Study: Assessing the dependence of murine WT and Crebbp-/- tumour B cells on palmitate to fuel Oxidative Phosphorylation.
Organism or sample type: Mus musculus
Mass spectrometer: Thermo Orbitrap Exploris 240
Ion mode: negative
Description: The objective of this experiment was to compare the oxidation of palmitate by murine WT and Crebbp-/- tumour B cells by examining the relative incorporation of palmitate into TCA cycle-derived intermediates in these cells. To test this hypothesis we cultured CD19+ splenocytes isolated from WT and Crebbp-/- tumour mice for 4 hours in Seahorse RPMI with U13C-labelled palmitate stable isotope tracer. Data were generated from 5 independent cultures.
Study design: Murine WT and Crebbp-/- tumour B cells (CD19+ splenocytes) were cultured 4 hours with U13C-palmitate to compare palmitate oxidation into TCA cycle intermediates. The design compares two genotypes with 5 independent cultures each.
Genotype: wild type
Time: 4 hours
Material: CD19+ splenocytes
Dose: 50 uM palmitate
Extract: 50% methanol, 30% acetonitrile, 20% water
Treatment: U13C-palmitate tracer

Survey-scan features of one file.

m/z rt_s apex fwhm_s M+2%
169.098 336 9.1e5 18 -
124.122 341 2.2e6 7 -
94.981 342 3.2e6 17 -
170.997 343 1.0e6 12 -
166.054 344 6.9e6 5 -
124.122 347 3.7e6 11 1
80.917 348 9.2e5 5 -
78.919 348 8.0e5 5 -
80.965 350 8.2e5 26 -
78.919 352 1.2e6 10 -
254.882 352 9.6e5 16 -
252.884 352 8.5e5 17 -
270.946 352 7.5e5 18 -
80.917 353 1.3e6 10 -
166.054 354 7.1e6 10 -
169.098 354 8.0e5 10 -
94.981 359 3.1e6 23 -
166.054 360 6.5e6 6 -
172.958 360 1.0e6 7 -
197.808 368 2.3e6 4 -
195.811 368 1.8e6 4 -
199.805 368 1.1e6 4 -
170.997 370 9.0e5 6 -
226.996 371 2.7e6 17 35
210.932 371 2.3e6 6 -
96.970 372 3.8e6 6 -
96.970 374 5.5e6 4 -
208.935 375 7.6e6 7 -
210.932 375 3.3e6 7 -
98.967 375 2.3e6 6 -
237.124 375 9.1e5 97 -
209.934 375 7.6e5 11 46
286.912 376 2.8e6 9 -
288.909 376 1.3e6 9 -
195.811 376 1.2e6 4 -
232.925 376 1.0e6 9 -
199.805 376 8.6e5 4 -
96.970 377 7.6e6 5 -
312.908 377 2.1e6 16 46
246.057 378 6.2e6 27 38
330.919 379 2.5e6 16 44
169.098 379 1.6e6 15 -
92.928 379 1.3e6 19 -
94.925 379 9.2e5 18 -
98.967 380 3.0e6 6 -
196.065 380 1.1e6 8 -
96.970 386 1.2e7 15 -
98.967 388 4.9e6 6 -
287.052 391 1.2e6 7 7
96.970 395 1.4e7 10 -
117.019 399 7.9e5 18 -
96.970 400 1.5e7 13 40
88.004 401 8.2e5 18 6
196.065 402 1.0e6 6 -
330.919 403 2.3e6 6 45
312.908 403 2.0e6 6 42
208.935 404 7.4e6 7 -
210.932 404 3.0e6 6 -
286.912 404 2.3e6 6 -
288.909 404 9.7e5 7 -
232.925 404 7.8e5 7 -
245.043 405 1.4e6 8 -
217.048 406 3.3e6 9 36
170.997 406 7.7e5 25 -
226.996 407 4.2e6 14 33
166.054 407 3.6e6 7 -
94.981 407 2.4e6 14 -
166.054 411 5.1e6 4 -
80.965 413 9.6e5 54 -
172.958 413 8.0e5 6 -
166.054 417 6.3e6 6 -
80.965 419 8.8e5 7 -
181.072 420 9.3e5 20 -
166.054 421 6.4e6 6 -
172.958 424 1.5e6 23 -
80.965 426 8.8e5 8 -
118.051 430 1.1e6 8 -
215.033 434 8.6e5 14 35
191.020 435 8.5e5 18 -
129.019 435 7.8e5 110 -
94.981 437 3.3e6 7 -
124.007 438 9.2e6 4 -
335.095 439 1.6e6 26 -
297.973 439 1.1e6 7 -
124.007 442 3.0e7 5 -
94.981 444 3.0e6 11 -
499.051 444 2.3e6 11 18
81.046 444 1.2e6 60 -
749.081 444 1.1e6 9 27
874.096 444 9.2e5 7 34
124.007 445 3.2e7 7 5
249.022 445 5.3e6 11 9
624.066 445 1.4e6 9 23
80.965 445 9.8e5 43 -
175.025 449 2.6e6 13 1
271.004 451 1.5e6 20 9
166.054 452 3.5e6 6 -
124.007 457 5.3e6 4 -
172.958 457 9.7e5 6 -
124.007 459 6.2e6 8 -
166.054 460 5.2e6 8 -
195.811 461 9.9e6 6 -
194.906 461 1.5e6 4 -
94.981 462 2.9e6 7 -
145.062 463 1.6e6 4 -
172.958 463 1.2e6 10 -
163.062 464 1.2e6 16 -
94.981 467 3.1e6 11 -
319.027 467 1.2e6 8 6
145.062 468 5.4e6 8 1
356.150 468 7.5e5 8 4
131.046 471 2.9e6 6 -
148.053 471 1.1e6 4 -
149.056 473 8.5e5 5 -
80.965 475 1.3e6 4 -
346.056 475 9.2e5 13 -
148.053 476 2.2e6 9 -
150.059 476 7.6e5 13 -
166.054 478 3.2e6 11 -
116.929 478 7.7e5 4 -
94.981 480 3.1e6 11 -
194.906 481 1.8e6 4 -
148.053 484 2.7e6 4 -
328.059 484 7.5e5 12 5
146.046 485 6.6e6 10 -
81.046 485 1.0e6 11 -
94.981 486 3.0e6 6 -
149.056 486 1.6e6 13 -
161.046 486 9.3e5 8 4
146.046 488 9.5e6 3 -
148.053 489 5.0e6 10 -
174.041 490 1.1e6 7 -
149.056 491 2.5e6 8 -
170.997 491 8.5e5 47 -
194.906 492 2.6e6 4 -
150.059 492 1.8e6 6 -
134.037 492 7.8e5 6 -
272.883 492 7.6e5 4 -
146.046 493 1.2e7 6 -
147.049 493 2.7e6 12 -
163.062 493 1.2e6 43 -
134.037 494 1.5e6 3 -
170.997 494 8.4e5 16 -
132.030 495 4.1e6 6 -
94.981 496 3.0e6 16 -
135.040 496 1.5e6 6 -
134.037 497 2.9e6 3 -
166.054 497 2.4e6 7 -
133.034 498 2.4e6 5 -
132.030 499 9.3e6 5 -
134.037 500 4.8e6 4 23
244.059 501 8.1e5 10 -
174.041 502 2.2e6 6 -
94.981 504 2.9e6 5 -
132.030 504 1.6e7 13 -
134.037 504 7.0e6 7 -
135.040 504 4.6e6 12 -
174.041 504 2.7e6 4 2
133.034 505 5.0e6 11 -
136.044 505 1.7e6 10 -
94.981 506 3.0e6 6 -
194.906 506 2.5e6 5 -
287.050 506 9.5e5 11 -
289.056 506 9.4e5 11 -
290.060 506 9.1e5 10 -
166.054 509 2.0e6 4 -
194.906 511 6.1e6 4 -
272.883 511 1.3e6 4 -
195.906 511 9.1e5 4 -
94.981 512 3.7e6 10 -
170.997 513 8.2e5 6 -
166.054 515 2.8e6 6 -
194.906 517 5.7e6 3 -
172.958 517 2.4e6 6 -
272.883 517 1.3e6 3 -
195.906 517 9.3e5 3 -
94.981 520 4.3e6 23 -
166.054 520 2.9e6 6 -
194.906 522 5.2e6 6 -
272.883 522 1.1e6 6 -
116.929 524 1.2e6 6 -
166.054 525 3.0e6 6 -
172.958 527 3.5e6 20 -
116.929 529 1.6e6 4 -
606.074 531 8.4e5 9 -
116.929 533 1.4e6 4 -
272.883 536 1.0e6 6 -
145.014 537 9.2e5 6 -
426.022 538 2.4e6 15 3
140.012 538 1.3e6 3 -
94.981 539 3.4e6 15 -
194.906 540 6.3e6 4 -
195.906 540 1.1e6 4 -
272.883 540 1.0e6 4 -
163.062 541 1.1e6 25 -
80.965 541 9.3e5 28 -
281.031 542 2.8e6 5 -
303.013 542 1.0e6 6 -
217.989 542 8.4e5 7 -
351.100 542 8.4e5 8 -
295.966 542 7.9e5 7 -
140.012 543 5.7e6 6 1
96.970 544 2.1e6 3 -
237.989 545 2.0e6 6 2
531.919 547 1.0e6 6 -
81.046 547 9.6e5 33 -
202.079 548 2.1e6 5 -
196.951 548 7.7e5 4 -
96.970 549 9.2e7 4 -
78.959 549 1.6e7 5 -
158.925 549 1.5e6 6 -
80.965 549 1.1e6 5 -
174.947 549 7.6e5 4 -
96.970 550 1.2e8 6 1
194.946 550 6.9e7 10 -
176.936 550 4.6e7 9 1
292.923 550 2.5e7 14 3
78.959 550 2.1e7 7 -
196.895 550 7.4e6 3 -
390.900 550 6.9e6 16 4
488.877 550 3.5e6 14 -
684.831 550 1.4e6 12 -
197.895 550 8.8e5 5 -
178.884 550 8.2e5 4 -
791.321 550 7.9e5 8 -
78.959 551 2.1e7 3 -
202.079 551 2.8e6 4 -
586.854 551 2.1e6 13 -
158.925 551 1.6e6 6 -
782.808 551 7.9e5 11 -
96.972 552 9.4e5 10 -
414.846 553 2.2e6 24 4
163.062 553 1.2e6 6 -
96.970 554 7.9e7 4 -
78.959 554 1.6e7 6 -
80.965 554 1.0e6 8 -
133.014 555 8.1e5 4 -
96.970 556 7.0e7 5 -
78.959 556 1.1e7 3 -
512.823 556 5.4e6 25 3
163.062 556 1.2e6 4 -
81.046 556 8.9e5 65 -
78.959 557 9.1e6 6 -
610.800 557 2.7e6 27 -
96.970 559 4.1e7 3 -
133.014 560 2.6e6 9 -
135.021 560 1.2e6 10 -
163.062 560 1.2e6 55 -
134.018 560 8.4e5 6 -
136.024 560 8.1e5 7 -
80.965 561 9.8e5 5 -
96.970 562 3.7e7 8 -
412.882 563 1.7e6 36 -
196.895 564 6.8e6 4 -
78.959 564 6.5e6 5 -
510.859 564 8.5e5 29 -
166.054 567 1.2e6 16 -
135.030 568 9.5e5 13 3
207.015 568 8.7e5 9 -
96.970 569 2.0e7 5 -
78.959 572 3.3e6 9 -
80.965 572 9.9e5 42 -
314.905 574 1.2e6 48 -
565.048 575 1.7e6 8 19
166.054 575 1.3e6 5 -
334.880 576 1.6e6 43 -
78.959 577 2.3e6 4 -
196.895 578 3.8e6 3 -
78.959 580 2.1e6 28 -
96.970 583 1.2e7 17 -
402.995 584 1.1e6 14 14
196.895 587 9.9e6 4 -
194.906 587 1.4e6 4 -
197.895 587 1.1e6 4 -
274.872 587 1.1e6 4 -
505.988 591 3.3e6 21 4
170.997 591 7.8e5 65 -
254.913 592 2.0e6 38 -
196.895 594 8.3e6 4 -
194.906 594 2.4e6 4 -
274.872 594 1.4e6 4 -
197.895 594 9.5e5 4 -
96.970 596 7.0e6 7 -
96.960 596 1.8e6 4 -
96.960 599 3.2e6 3 -
96.970 603 5.8e6 8 -
194.937 603 1.2e6 31 -
96.960 604 4.8e6 9 -
194.928 604 1.3e6 7 -
174.937 604 9.9e5 8 -
387.035 604 7.9e5 7 6
196.895 608 6.3e6 4 -
194.906 608 4.7e6 4 -
274.872 608 1.6e6 4 -
272.883 608 1.1e6 4 -
195.906 608 7.5e5 4 -
94.981 614 1.8e6 9 -
96.960 616 4.0e6 9 -
194.906 618 5.5e6 4 -
196.895 618 4.6e6 4 -
274.872 618 1.5e6 4 -
272.883 618 1.3e6 4 -
96.960 619 5.9e6 5 -
94.981 619 1.8e6 4 -
81.046 619 7.7e5 38 -
96.970 620 3.9e6 56 -
174.937 620 1.5e6 10 -
80.965 620 8.1e5 6 -
96.960 621 7.2e6 11 -
194.928 621 3.6e6 6 -
163.062 621 1.1e6 30 -
194.906 623 5.6e6 4 -
272.883 623 1.4e6 4 -
274.872 623 1.2e6 4 -
196.885 623 9.6e5 4 -
94.981 624 1.7e6 3 -
94.981 625 1.8e6 14 -
194.906 627 5.7e6 4 -
196.895 627 3.5e6 4 -
272.883 627 1.3e6 4 -
274.872 627 1.2e6 4 -
80.965 628 8.1e5 18 -
272.883 631 9.2e5 4 -
94.981 636 1.8e6 11 -
94.981 642 1.8e6 3 -
194.906 646 5.9e6 4 -
196.895 646 2.0e6 15 -
272.883 646 1.2e6 4 -
195.906 646 9.3e5 4 -
80.965 646 8.5e5 39 -
174.947 652 1.1e6 78 -
94.981 656 1.9e6 13 -
194.906 660 5.1e6 6 -
116.929 660 1.1e6 7 -
272.883 660 1.0e6 6 -
195.906 660 7.7e5 6 -
191.020 662 1.4e6 33 -
163.062 662 9.5e5 10 -
193.026 663 8.5e5 37 -
272.883 669 9.5e5 5 -
163.062 671 9.9e5 9 -
96.970 676 2.3e6 5 -
96.970 678 2.3e6 5 -
94.981 679 2.0e6 11 -
163.062 685 9.6e5 6 -
94.981 688 2.1e6 4 -
96.970 692 1.9e6 4 -
96.970 694 2.0e6 10 -
163.062 697 9.5e5 12 -
193.026 700 8.2e5 26 -
94.981 702 2.2e6 6 -
163.062 704 9.7e5 12 -
94.981 708 2.3e6 4 -
116.929 710 1.3e6 9 -
94.981 712 2.3e6 7 -
96.970 713 1.7e6 6 -
163.062 715 9.0e5 6 -
96.970 716 1.6e6 5 -
172.958 718 8.1e5 11 -
191.020 720 1.2e6 14 -
163.062 721 9.3e5 8 -
116.929 722 7.9e5 8 -
94.981 724 2.2e6 6 -
172.958 726 8.9e5 6 -
94.981 727 2.3e6 22 -
194.906 729 5.6e6 4 -
116.929 729 1.0e6 9 -
195.906 729 9.3e5 4 -
163.062 730 9.6e5 8 -
96.970 733 1.5e6 15 -
116.929 734 1.0e6 14 -
166.054 738 1.8e6 271 -
194.906 741 2.5e6 11 -
94.981 743 2.4e6 15 -
172.958 744 1.0e6 14 -
94.981 749 2.4e6 4 -
163.062 749 9.2e5 6 -
172.958 750 1.1e6 6 -
94.981 753 2.5e6 18 -
173.104 753 9.8e5 6 -
96.970 755 1.3e6 9 -
172.958 756 1.2e6 8 -
194.906 757 3.7e6 4 -
163.062 759 9.0e5 12 -
172.958 760 1.2e6 9 -
96.970 764 1.2e6 11 -
163.062 767 8.7e5 12 -
172.958 769 1.1e6 6 -
194.906 771 5.3e6 4 -
195.906 771 8.5e5 4 -
194.906 777 3.5e6 4 -
116.929 777 3.1e6 4 -
94.981 778 2.4e6 11 -
172.958 781 1.1e6 9 -
194.906 782 1.6e6 4 -
172.958 787 1.1e6 9 -
163.062 788 8.7e5 8 -
172.958 792 1.2e6 7 -
96.970 792 1.0e6 10 -
163.062 794 8.8e5 15 -
